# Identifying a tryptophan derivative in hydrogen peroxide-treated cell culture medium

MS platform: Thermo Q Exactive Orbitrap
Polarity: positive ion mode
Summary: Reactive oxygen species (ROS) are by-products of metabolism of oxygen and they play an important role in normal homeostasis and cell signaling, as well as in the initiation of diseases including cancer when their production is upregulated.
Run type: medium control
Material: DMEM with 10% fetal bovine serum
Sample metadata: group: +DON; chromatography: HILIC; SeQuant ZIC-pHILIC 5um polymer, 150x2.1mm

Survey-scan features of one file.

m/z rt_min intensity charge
179.092 6.89 1.0e5 -
126.066 6.89 9.7e4 -
123.067 6.89 8.6e4 -
154.097 6.89 7.7e4 -
128.082 6.89 7.7e4 -
152.081 6.89 7.2e4 -
149.082 6.89 7.1e4 -
163.098 6.89 6.9e4 -
138.066 6.89 6.6e4 -
236.072 6.89 6.0e4 -
111.092 6.89 5.4e4 -
108.056 6.89 4.5e4 -
126.103 6.89 4.3e4 -
166.980 6.89 4.1e4 -
150.102 6.89 4.1e4 -
176.093 6.89 3.8e4 -
159.112 6.89 3.6e4 -
168.113 6.89 3.6e4 -
124.041 6.89 3.6e4 -
121.958 6.89 3.5e4 -
431.164 6.89 2.8e4 -
134.071 6.89 2.5e4 -
145.013 6.89 2.5e4 -
165.113 6.89 2.4e4 -
170.117 6.89 2.3e4 -
433.330 6.89 2.2e4 -
157.097 6.89 2.2e4 -
117.065 6.93 9.9e4 -
176.157 6.93 9.0e4 -
218.071 6.93 2.2e4 -
246.144 6.93 2.2e4 -
168.044 6.95 4.0e4 -
124.041 6.95 3.6e4 -
260.069 6.95 2.4e4 -
116.062 6.97 2.1e4 -
137.046 7.00 5.0e4 -
164.037 7.00 4.9e4 -
130.159 7.00 2.5e4 -
153.070 7.00 2.5e4 -
146.027 7.00 2.4e4 -
144.927 7.02 2.8e4 -
158.081 7.02 2.7e4 -
174.076 7.02 2.5e4 -
299.109 7.02 2.5e4 -
213.073 7.02 2.4e4 -
322.909 7.02 2.2e4 -
218.936 7.02 2.2e4 -
112.051 7.04 1.2e5 -
125.038 7.04 3.8e4 -
203.081 7.04 3.2e4 -
137.984 7.04 2.9e4 -
228.097 7.04 2.6e4 -
261.120 7.04 2.6e4 -
122.006 7.04 2.5e4 -
141.051 7.08 4.8e4 -
396.915 7.08 3.7e4 -
278.902 7.08 2.4e4 -
78.956 7.11 2.1e4 -
132.129 7.13 1.3e5 -
104.052 7.13 2.1e4 -
282.217 7.15 3.0e4 -
221.091 7.17 1.4e5 1
124.087 7.20 2.4e5 -
73.077 7.20 1.5e5 -
183.087 7.20 7.0e4 -
165.087 7.20 3.2e4 -
251.067 7.20 3.0e4 -
140.124 7.20 2.7e4 -
474.892 7.20 2.5e4 -
177.088 7.22 1.5e5 -
188.127 7.22 1.4e5 -
168.076 7.22 9.9e4 -
139.147 7.22 9.1e4 -
216.057 7.22 4.7e4 -
236.123 7.22 4.2e4 -
252.101 7.22 4.0e4 -
342.169 7.22 3.4e4 -
235.089 7.22 2.6e4 -
387.152 7.22 2.5e4 -
176.065 7.24 2.2e5 -
132.212 7.24 3.1e4 -
329.141 7.24 2.9e4 -
285.216 7.24 2.7e4 -
171.076 7.26 1.3e5 -
92.127 7.26 8.4e4 -
336.158 7.26 2.3e4 -
139.089 7.28 2.0e5 -
212.151 7.28 1.6e5 1
231.073 7.28 1.0e5 -
343.189 7.28 9.6e4 -
129.104 7.28 7.4e4 -
183.082 7.28 6.9e4 -
140.125 7.28 6.2e4 -
213.094 7.28 6.1e4 -
186.123 7.28 4.3e4 -
236.148 7.28 4.3e4 -
168.032 7.28 3.1e4 -
178.107 7.28 2.9e4 -
333.208 7.28 2.3e4 -
135.101 7.28 2.3e4 -
194.084 7.30 1.0e5 -
144.102 7.30 9.9e4 -
312.110 7.30 9.4e4 -
136.075 7.30 6.4e4 -
154.083 7.30 5.7e4 -
172.039 7.30 4.0e4 -
130.967 7.30 3.9e4 -
456.881 7.30 3.4e4 -
161.101 7.30 3.0e4 -
226.179 7.30 2.6e4 -
92.159 7.30 2.2e4 -
86.083 7.32 2.0e5 -
132.184 7.32 1.8e5 -
212.039 7.32 1.4e5 -
87.094 7.32 1.0e5 -
92.095 7.32 1.0e5 -
139.208 7.32 7.4e4 -
94.066 7.32 6.2e4 -
86.140 7.32 4.5e4 -
131.918 7.32 3.6e4 -
212.262 7.32 3.2e4 -
133.842 7.32 2.2e4 -
86.111 7.35 2.2e5 1
92.127 7.35 1.1e5 -
192.065 7.35 1.0e5 1
370.232 7.35 5.3e4 -
285.177 7.35 2.8e4 -
327.089 7.35 2.8e4 -
461.617 7.35 2.3e4 -
303.215 7.35 2.1e4 -
283.125 7.35 2.1e4 -
173.128 7.37 1.7e5 -
134.108 7.37 9.0e4 -
140.125 7.37 8.5e4 -
180.145 7.37 7.6e4 -
136.063 7.37 6.2e4 -
134.102 7.37 3.6e4 -
268.161 7.37 3.3e4 -
240.206 7.39 8.9e4 -
132.156 7.39 5.4e4 -
385.100 7.39 3.3e4 -
261.143 7.41 8.2e4 -
131.047 7.41 4.0e4 -
256.107 7.41 3.3e4 -
131.682 7.41 2.7e4 -
132.523 7.41 2.5e4 -
102.034 7.41 2.2e4 -
132.019 7.43 1.9e5 -
318.124 7.43 1.6e5 -
176.093 7.43 1.3e5 -
139.029 7.43 8.3e4 -
156.076 7.43 7.1e4 -
193.058 7.43 6.0e4 -
334.092 7.43 4.5e4 -
85.048 7.43 4.3e4 -
179.030 7.43 3.7e4 -
325.037 7.43 3.6e4 -
129.969 7.43 3.6e4 -
147.076 7.43 2.3e4 -
115.095 7.43 2.3e4 -
266.160 7.43 2.2e4 -
303.055 7.45 7.0e4 -
340.106 7.45 6.4e4 -
146.081 7.45 4.2e4 -
291.639 7.45 2.5e4 -
126.077 7.47 1.5e5 -
174.013 7.47 1.0e5 -
135.095 7.47 4.4e4 -
129.105 7.47 4.2e4 -
121.072 7.47 4.0e4 -
137.082 7.47 3.6e4 -
340.117 7.47 3.1e4 -
125.038 7.47 2.7e4 -
130.076 7.49 1.4e5 1
190.082 7.49 1.2e5 -
102.067 7.49 8.0e4 -
76.076 7.49 5.9e4 -
183.185 7.49 4.2e4 -
86.111 7.52 1.3e5 -
198.075 7.52 2.8e4 -
281.073 7.52 2.7e4 -
136.063 7.54 1.3e5 -
152.031 7.54 1.2e5 -
259.091 7.54 1.0e5 -
237.086 7.54 7.7e4 -
133.060 7.54 5.0e4 -
264.108 7.54 4.3e4 -
195.098 7.54 3.2e4 -
157.048 7.54 2.8e4 -
134.063 7.56 1.0e5 -
130.077 7.58 1.6e5 -
258.990 7.58 5.9e4 -
89.055 7.58 3.7e4 -
167.092 7.60 1.7e5 -
86.083 7.60 1.4e5 -
130.023 7.60 1.2e5 -
162.075 7.60 6.0e4 -
130.130 7.60 3.5e4 -
124.041 7.60 3.3e4 -
237.008 7.60 2.7e4 -
307.043 7.62 1.3e5 1
132.020 7.62 3.9e4 -
259.117 7.62 2.9e4 -
128.082 7.62 2.1e4 -
200.048 7.64 7.4e4 -
184.002 7.64 4.4e4 -
129.105 7.64 3.7e4 -
134.071 7.64 2.2e4 -
112.051 7.66 1.8e5 -
87.094 7.66 1.8e5 -
194.103 7.66 1.1e5 -
204.055 7.66 5.0e4 -
400.181 7.66 4.6e4 -
92.126 7.69 1.5e5 -
132.184 7.69 1.4e5 -
192.944 7.69 7.1e4 -
139.208 7.69 5.6e4 -
148.993 7.69 4.6e4 -
274.070 7.69 4.3e4 -
209.051 7.69 3.7e4 -
277.921 7.69 3.4e4 -
319.095 7.69 3.3e4 -
213.093 7.69 3.2e4 -
123.941 7.69 2.8e4 -
127.061 7.69 2.6e4 -
342.169 7.69 2.5e4 -
110.060 7.69 2.2e4 -
132.019 7.71 1.6e5 -
139.029 7.71 7.4e4 -
86.053 7.71 6.0e4 -
225.029 7.71 5.7e4 -
133.132 7.71 5.1e4 -
86.140 7.71 4.7e4 -
92.062 7.71 3.3e4 -
92.159 7.71 2.5e4 -
292.194 7.71 2.4e4 -
904.783 7.71 2.4e4 -
212.151 7.73 1.5e5 -
74.087 7.73 1.1e5 -
319.053 7.73 9.3e4 -
154.083 7.73 8.4e4 -
265.063 7.73 7.8e4 -
180.145 7.73 6.9e4 -
80.050 7.73 6.8e4 -
217.096 7.73 5.7e4 -
145.133 7.73 4.4e4 -
161.101 7.73 4.2e4 -
94.045 7.73 3.9e4 -
302.095 7.73 3.8e4 -
348.160 7.73 3.5e4 -
263.131 7.73 3.5e4 -
258.093 7.73 3.1e4 -
366.186 7.73 3.1e4 -
327.007 7.73 2.6e4 -
128.082 7.73 2.6e4 -
469.276 7.73 2.1e4 -
138.122 7.75 1.9e5 -
137.112 7.75 4.4e4 -
285.177 7.75 3.4e4 -
404.031 7.75 3.3e4 -
122.096 7.75 3.1e4 -
326.191 7.75 3.0e4 -
333.208 7.75 2.6e4 -
318.111 7.75 2.5e4 -
100.051 7.75 2.3e4 -
210.078 7.77 1.3e5 -
104.053 7.77 8.3e4 -
91.114 7.77 7.4e4 -
236.123 7.77 5.3e4 -
350.206 7.77 4.7e4 -
257.073 7.77 4.6e4 -
213.094 7.77 4.2e4 -
115.076 7.77 3.7e4 -
206.103 7.77 3.5e4 -
367.149 7.77 3.4e4 -
467.187 7.77 3.2e4 -
423.277 7.77 2.9e4 -
131.682 7.77 2.5e4 -
514.311 7.77 2.5e4 -
246.133 7.77 2.4e4 -
132.523 7.77 2.3e4 -
87.094 7.79 2.2e5 -
262.127 7.79 2.1e5 -
92.094 7.79 1.9e5 -
212.038 7.79 1.8e5 -
343.188 7.79 1.2e5 1
302.120 7.79 1.1e5 1
173.128 7.79 1.1e5 -
301.150 7.79 7.4e4 -
370.232 7.79 5.2e4 -
119.083 7.79 4.9e4 -
408.221 7.79 4.6e4 -
82.066 7.79 4.0e4 -
153.071 7.79 3.2e4 -
235.090 7.79 2.8e4 -
293.127 7.79 2.8e4 -
416.259 7.79 2.6e4 -
189.086 7.79 2.6e4 -
628.320 7.79 2.5e4 -
102.034 7.79 2.4e4 -
97.065 7.79 2.1e4 -
286.152 7.82 2.4e5 -
301.092 7.82 1.9e5 -
92.127 7.82 1.7e5 -
73.077 7.82 9.9e4 -
215.093 7.82 5.2e4 -
252.101 7.82 4.8e4 -
183.082 7.82 4.4e4 -
115.087 7.82 3.7e4 -
87.056 7.82 3.7e4 -
261.042 7.82 3.5e4 -
353.430 7.82 3.0e4 -
195.087 7.82 2.5e4 -
349.186 7.82 2.4e4 -
244.117 7.82 2.3e4 -
133.842 7.82 2.1e4 -
118.063 7.84 2.3e5 -
176.065 7.84 1.2e5 -
106.050 7.84 5.4e4 -
118.016 7.84 4.9e4 -
308.134 7.84 4.5e4 -
268.141 7.84 4.1e4 -
197.164 7.84 3.9e4 -
266.160 7.84 3.2e4 -
130.159 7.84 2.7e4 -
93.117 7.84 2.4e4 -
461.621 7.84 2.4e4 -
133.003 7.84 2.3e4 -
156.035 7.86 1.8e5 -
212.150 7.86 1.7e5 -
150.024 7.86 1.1e5 -
127.073 7.86 9.5e4 -
118.156 7.86 3.9e4 -
205.081 7.86 3.9e4 -
145.013 7.86 3.0e4 -
251.067 7.86 2.3e4 -
150.091 7.88 2.6e5 -
148.060 7.88 9.1e4 -
117.102 7.88 4.7e4 -
212.262 7.88 4.7e4 -
106.051 7.88 3.4e4 -
297.106 7.88 3.0e4 -
155.154 7.88 2.8e4 -
295.128 7.88 2.3e4 -
205.043 7.91 2.2e4 -
98.072 7.93 2.3e5 -
155.965 7.93 1.4e5 -
156.177 7.93 1.4e5 -
137.082 7.93 9.0e4 -
138.078 7.93 8.6e4 -
122.071 7.93 8.5e4 -
120.081 7.93 8.2e4 -
149.957 7.93 8.0e4 -
150.158 7.93 7.7e4 -
87.027 7.93 5.6e4 -
157.064 7.93 5.2e4 -
163.097 7.93 5.2e4 -
213.093 7.93 4.8e4 -
211.926 7.93 4.7e4 -
121.040 7.93 4.6e4 -
152.081 7.93 4.4e4 -
166.097 7.93 3.9e4 -
139.098 7.93 3.2e4 -
128.082 7.93 3.0e4 -
160.108 7.93 3.0e4 -
275.037 7.93 2.6e4 -
138.136 7.93 2.6e4 -
137.960 7.93 2.5e4 -
134.071 7.93 2.4e4 -
139.080 7.93 2.4e4 -
178.107 7.93 2.3e4 -
158.096 7.93 2.1e4 -
157.071 7.96 2.6e5 -
140.044 7.96 2.3e5 -
102.055 7.96 2.0e5 -
91.040 7.96 1.4e5 -
194.022 7.96 9.8e4 -
156.179 7.96 8.6e4 -
228.097 7.96 5.2e4 -
205.150 7.96 4.9e4 -
154.072 7.96 4.9e4 -
157.078 7.96 4.9e4 -
144.102 7.96 4.3e4 -
151.055 7.96 4.2e4 -
228.082 7.96 4.2e4 -
259.019 7.96 4.0e4 -
228.035 7.96 3.5e4 -
156.143 7.96 3.4e4 -
134.031 7.96 3.2e4 -
172.040 7.96 3.1e4 -
109.084 7.96 2.7e4 -
232.117 7.96 2.7e4 -
219.067 7.96 2.4e4 -
158.104 7.96 2.2e4 -
154.065 7.96 2.2e4 -
150.025 7.99 2.2e5 -
200.035 7.99 2.1e5 -
151.058 7.99 1.1e5 -
367.159 7.99 6.3e4 -
234.049 7.99 5.4e4 -
